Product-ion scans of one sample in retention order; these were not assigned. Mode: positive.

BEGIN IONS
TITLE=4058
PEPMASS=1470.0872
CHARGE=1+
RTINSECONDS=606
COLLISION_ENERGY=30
109.1014 7
121.1015 5
123.1173 5
124.9999 7
133.1011 4
135.1167 5
184.0733 100
185.0767 5
267.2692 4
335.2578 11
337.2720 5
363.2889 19
364.2575 7
364.2967 4
392.2917 4
577.5145 9
578.5212 6
585.5283 3
603.5340 68
604.5389 30
605.5360 4
END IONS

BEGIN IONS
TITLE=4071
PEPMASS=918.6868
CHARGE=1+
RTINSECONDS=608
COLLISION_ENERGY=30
65.9321 4
72.0360 4
75.9275 4
95.0855 5
146.9819 5
184.0732 28
236.2368 7
252.2680 11
264.2683 100
265.2723 20
282.2775 11
302.9661 4
576.5722 7
762.0090 4
808.7995 5
915.2435 5
END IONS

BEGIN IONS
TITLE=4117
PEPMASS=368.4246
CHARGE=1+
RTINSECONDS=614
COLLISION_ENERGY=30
57.0707 2
76.8724 2
81.0706 4
83.0860 2
92.0783 3
101.0596 3
102.1281 4
111.0445 4
120.9662 3
129.0548 7
149.1317 2
181.9806 3
242.2253 2
268.2633 6
368.4249 100
END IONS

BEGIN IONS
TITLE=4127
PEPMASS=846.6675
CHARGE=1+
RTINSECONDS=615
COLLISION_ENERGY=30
86.0971 5
184.0733 100
185.0769 5
END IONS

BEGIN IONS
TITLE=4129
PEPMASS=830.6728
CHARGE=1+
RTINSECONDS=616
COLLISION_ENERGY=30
86.0971 6
184.0732 100
185.0770 6
END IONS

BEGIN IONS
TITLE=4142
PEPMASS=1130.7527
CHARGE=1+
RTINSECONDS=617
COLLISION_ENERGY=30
86.0969 10
92.0773 16
184.0734 18
342.3641 8
552.6967 7
968.6965 46
969.7015 33
970.7188 7
1130.7546 100
END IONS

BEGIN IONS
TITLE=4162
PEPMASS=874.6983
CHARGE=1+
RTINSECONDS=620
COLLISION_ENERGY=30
86.0971 5
184.0733 100
185.0769 7
END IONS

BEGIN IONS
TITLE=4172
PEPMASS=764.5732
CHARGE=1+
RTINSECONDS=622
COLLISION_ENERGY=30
60.0817 6
102.1282 100
103.1314 7
184.0733 21
END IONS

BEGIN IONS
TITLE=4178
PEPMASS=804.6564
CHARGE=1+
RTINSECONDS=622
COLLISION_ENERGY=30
59.0613 6
86.0970 8
125.0000 3
184.0733 100
185.0770 8
END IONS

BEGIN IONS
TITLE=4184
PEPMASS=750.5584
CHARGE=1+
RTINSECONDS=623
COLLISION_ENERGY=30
57.0708 3
81.0706 3
88.1126 100
89.1158 6
95.0860 5
184.0733 23
185.0767 5
606.5535 8
607.5571 4
END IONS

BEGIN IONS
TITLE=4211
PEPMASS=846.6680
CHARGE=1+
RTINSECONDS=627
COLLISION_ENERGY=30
86.0971 7
184.0732 100
185.0776 5
END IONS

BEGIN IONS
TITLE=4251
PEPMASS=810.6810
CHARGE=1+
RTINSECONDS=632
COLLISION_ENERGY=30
86.0970 8
125.0000 3
184.0732 100
264.2683 20
265.2718 4
END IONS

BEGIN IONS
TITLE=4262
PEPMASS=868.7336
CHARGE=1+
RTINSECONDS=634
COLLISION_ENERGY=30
86.0971 10
146.9816 4
184.0732 100
185.0762 4
264.2689 11
369.6855 3
740.2436 3
779.7201 3
END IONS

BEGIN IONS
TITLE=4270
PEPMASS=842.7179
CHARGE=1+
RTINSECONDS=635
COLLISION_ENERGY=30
59.0613 14
86.0970 8
146.9814 3
184.0733 100
185.0767 7
264.2692 3
END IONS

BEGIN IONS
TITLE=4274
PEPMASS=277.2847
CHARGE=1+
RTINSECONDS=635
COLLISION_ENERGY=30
52.0745 6
56.9659 5
57.0707 27
73.1030 6
91.9672 7
92.0785 14
98.9758 100
112.8962 20
114.8935 12
116.9859 48
132.1384 49
134.9724 9
134.9968 10
135.9566 18
135.9686 6
146.1538 87
149.0233 93
150.0266 10
153.9669 24
158.0121 27
158.9724 31
159.0072 12
159.0333 12
174.0055 6
175.0644 8
175.9854 9
176.0227 25
176.9827 62
177.0185 15
177.0433 23
177.9786 12
184.1676 6
194.9932 34
195.9894 20
216.1967 7
END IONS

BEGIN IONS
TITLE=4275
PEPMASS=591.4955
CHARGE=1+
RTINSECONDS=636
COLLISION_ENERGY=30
57.0707 25
59.0613 26
62.9182 18
67.0547 15
71.0862 50
85.1018 26
89.0602 46
160.8944 20
591.4937 100
END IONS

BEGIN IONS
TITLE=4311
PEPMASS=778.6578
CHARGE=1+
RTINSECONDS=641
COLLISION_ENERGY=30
86.0971 9
125.0002 4
184.0733 100
185.0767 18
186.0776 3
227.0225 3
239.0586 6
243.0174 4
255.0532 5
264.2681 7
271.0480 9
END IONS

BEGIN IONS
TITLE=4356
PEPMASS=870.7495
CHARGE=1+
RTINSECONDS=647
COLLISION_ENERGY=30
86.0970 8
87.8822 3
109.0943 3
184.0733 100
185.0772 5
264.2685 31
265.2711 7
277.2926 5
656.3384 4
END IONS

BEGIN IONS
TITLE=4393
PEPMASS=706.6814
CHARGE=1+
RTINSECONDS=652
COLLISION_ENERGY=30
59.0613 100
184.0733 11
END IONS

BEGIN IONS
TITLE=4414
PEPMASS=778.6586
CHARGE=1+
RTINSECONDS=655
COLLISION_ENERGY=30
57.0707 4
59.0612 4
67.0550 3
69.0706 3
86.0970 7
102.1280 5
104.1081 3
184.0732 100
185.0766 13
186.0783 4
211.0267 4
227.0212 17
228.0242 4
237.0435 6
239.0586 26
240.0591 7
243.0160 16
244.0178 3
253.0369 6
255.0536 28
256.0527 5
257.0492 4
271.0483 45
272.0481 7
273.0452 4
289.0588 6
290.0581 3
491.3404 5
END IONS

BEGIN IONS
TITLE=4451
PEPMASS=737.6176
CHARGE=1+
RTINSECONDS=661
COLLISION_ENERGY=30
59.0613 100
77.9058 8
92.0750 9
92.0796 14
102.1281 27
184.0732 26
196.0072 8
213.0066 13
229.0015 43
338.1132 8
568.6259 8
END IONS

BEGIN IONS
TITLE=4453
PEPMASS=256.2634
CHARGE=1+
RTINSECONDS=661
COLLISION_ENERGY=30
58.0660 35
59.0612 47
63.0401 20
81.0704 19
92.0763 42
92.0821 21
95.0863 20
98.9758 53
104.9930 35
109.1016 25
153.9338 30
158.0116 29
158.9717 28
171.9447 68
173.9414 45
175.9847 37
176.0234 28
192.0412 34
194.9939 35
256.2624 100
END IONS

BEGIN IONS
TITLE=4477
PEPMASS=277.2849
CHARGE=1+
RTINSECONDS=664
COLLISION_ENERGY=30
57.0708 18
59.0613 6
72.9912 6
92.0767 13
98.9758 71
112.8960 9
114.8933 6
116.9863 33
132.1384 34
134.9961 8
135.9570 14
146.1537 80
147.1577 8
149.0232 100
153.9670 18
158.0121 15
158.9299 8
158.9726 27
159.0080 14
175.9854 8
176.0227 11
176.9829 56
177.0177 22
177.0435 19
177.9782 11
194.9931 25
195.9888 26
END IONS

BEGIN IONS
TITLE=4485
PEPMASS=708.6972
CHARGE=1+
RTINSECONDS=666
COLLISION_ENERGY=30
59.0613 100
END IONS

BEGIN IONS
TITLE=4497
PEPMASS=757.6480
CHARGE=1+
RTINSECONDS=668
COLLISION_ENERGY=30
59.0613 100
60.0645 3
86.0970 4
92.0787 4
184.0732 54
END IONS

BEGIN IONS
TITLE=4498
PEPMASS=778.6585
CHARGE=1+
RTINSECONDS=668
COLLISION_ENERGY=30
59.0613 7
86.0974 8
92.0744 8
92.0793 9
102.1278 10
125.0001 6
165.0915 7
184.0731 86
185.0762 12
209.0120 9
211.0268 13
214.9871 8
227.0221 44
228.0239 10
229.0212 8
239.0584 82
240.0592 23
241.0553 12
243.0169 47
244.0184 12
253.0369 10
255.0535 77
256.0536 20
261.0283 7
271.0482 100
272.0482 23
273.0455 12
273.8932 6
289.0577 19
327.0877 6
375.9515 6
479.2967 7
491.3408 12
542.2969 6
631.1288 6
756.3308 8
END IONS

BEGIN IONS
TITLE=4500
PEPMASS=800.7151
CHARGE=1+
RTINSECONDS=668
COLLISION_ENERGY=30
60.0817 5
102.1281 100
103.1314 7
184.0732 33
END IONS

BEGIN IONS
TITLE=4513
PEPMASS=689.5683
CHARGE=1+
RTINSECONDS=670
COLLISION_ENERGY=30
57.0707 90
59.0613 34
71.0861 44
81.0706 59
83.0858 34
92.0786 75
95.0860 84
109.1018 55
184.0731 52
456.6927 36
461.3613 40
469.4164 53
689.5692 100
END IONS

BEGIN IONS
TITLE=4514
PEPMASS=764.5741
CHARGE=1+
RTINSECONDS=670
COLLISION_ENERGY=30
59.0612 11
60.0815 4
89.0601 5
102.1281 100
103.0644 3
103.1313 8
133.0857 5
184.0730 36
185.0763 6
335.6977 4
END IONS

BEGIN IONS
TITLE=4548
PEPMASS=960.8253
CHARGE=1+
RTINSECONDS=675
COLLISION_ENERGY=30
71.0863 53
81.0434 44
85.1017 77
92.0791 100
97.9982 46
220.9580 48
339.0923 68
402.7852 50
457.2448 61
480.1948 52
718.2573 54
916.7637 57
END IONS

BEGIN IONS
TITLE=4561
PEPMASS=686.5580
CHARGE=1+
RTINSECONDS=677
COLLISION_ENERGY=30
57.0707 87
59.0613 57
67.0551 47
71.0863 92
81.0706 60
83.0863 36
85.1018 62
92.0759 44
95.0861 100
95.9566 29
104.8977 28
109.1017 57
130.1661 33
183.1742 53
216.0442 35
218.1875 29
271.1390 30
317.2082 74
318.2118 33
328.2702 32
379.2004 34
439.3775 49
467.4088 80
533.8448 35
686.5509 71
END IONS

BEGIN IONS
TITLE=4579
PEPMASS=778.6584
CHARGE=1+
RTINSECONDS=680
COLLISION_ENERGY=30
57.0708 5
59.0613 42
71.9593 5
84.0034 5
88.0561 5
92.0736 9
92.0788 16
121.1015 7
160.1806 5
184.0732 43
185.0780 7
186.0764 6
211.0274 10
212.9799 6
227.0217 43
228.0225 11
229.0191 8
236.9336 6
239.0584 88
240.0592 18
241.0553 7
243.0168 39
244.0169 10
245.0316 6
247.1118 5
255.0533 75
256.0536 18
259.0155 9
261.0252 8
271.0482 100
272.0492 23
273.0434 9
289.0596 17
294.2490 6
333.0654 6
491.3387 11
END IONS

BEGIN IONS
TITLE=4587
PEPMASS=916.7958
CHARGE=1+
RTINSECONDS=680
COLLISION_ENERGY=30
67.0548 42
69.0708 48
71.0862 67
77.0989 40
81.0707 59
83.0863 71
85.1017 66
93.0700 54
95.0863 74
97.1015 39
123.1171 48
184.0731 68
311.0630 58
339.0954 100
398.7158 45
443.4276 45
603.5341 50
872.8701 45
END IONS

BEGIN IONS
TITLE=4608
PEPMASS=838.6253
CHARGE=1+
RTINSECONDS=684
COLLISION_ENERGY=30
59.0611 36
69.0707 39
71.0862 56
83.0861 44
85.1021 36
95.0860 47
162.9915 38
184.0733 100
223.1453 39
268.9766 38
521.2563 45
690.9082 42
761.5045 78
773.5288 52
774.5396 88
END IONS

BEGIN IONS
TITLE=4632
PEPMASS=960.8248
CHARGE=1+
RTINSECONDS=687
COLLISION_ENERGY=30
71.0862 73
85.1014 68
92.0755 100
92.0805 62
105.9562 51
140.0391 58
180.8847 53
239.0203 52
247.1738 54
339.0917 67
461.5635 55
542.1389 64
561.9392 71
579.2007 70
579.2996 62
691.5139 67
843.9675 61
END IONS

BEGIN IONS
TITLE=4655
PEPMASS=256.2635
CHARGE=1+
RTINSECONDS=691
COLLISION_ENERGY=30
54.8924 23
58.0660 32
59.0614 41
71.0866 37
92.0756 43
152.9386 31
153.9343 51
171.9440 92
173.9417 53
178.1180 30
256.2631 100
END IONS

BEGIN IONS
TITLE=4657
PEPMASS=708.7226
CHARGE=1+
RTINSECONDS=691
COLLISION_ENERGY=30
57.0709 58
60.9631 40
76.9478 52
92.0763 100
102.1280 64
184.0735 72
220.0855 48
224.1952 51
246.9529 50
256.8748 51
555.5558 64
END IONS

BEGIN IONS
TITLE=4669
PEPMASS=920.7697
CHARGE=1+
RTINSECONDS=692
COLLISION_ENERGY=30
79.9412 32
81.0705 78
83.0865 44
92.0764 69
95.0861 100
121.1017 41
135.9976 31
142.9214 36
184.0738 81
265.8993 39
311.0610 52
904.3087 40
END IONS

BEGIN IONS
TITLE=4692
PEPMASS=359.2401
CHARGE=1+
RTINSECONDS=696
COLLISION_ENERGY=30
59.0612 10
83.1103 11
88.1127 11
92.0769 24
128.1565 12
132.1384 13
197.9584 13
359.2390 100
END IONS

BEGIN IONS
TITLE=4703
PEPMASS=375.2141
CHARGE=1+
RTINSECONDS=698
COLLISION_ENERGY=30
57.0709 47
68.0542 41
102.9623 54
112.8956 49
240.2195 50
266.2738 56
375.2118 100
END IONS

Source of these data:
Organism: Homo sapiens
Acquired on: Thermo Q Exactive Orbitrap
Material: cultured cells
Genotype: IFITM3 overexpression
Strain: THP1
Run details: group: THP1 Oe-IFITM3; chromatography: Reversed phase; ACQUITY UPLC HSS T3 (150 x 2.1mm,1.8um)
Data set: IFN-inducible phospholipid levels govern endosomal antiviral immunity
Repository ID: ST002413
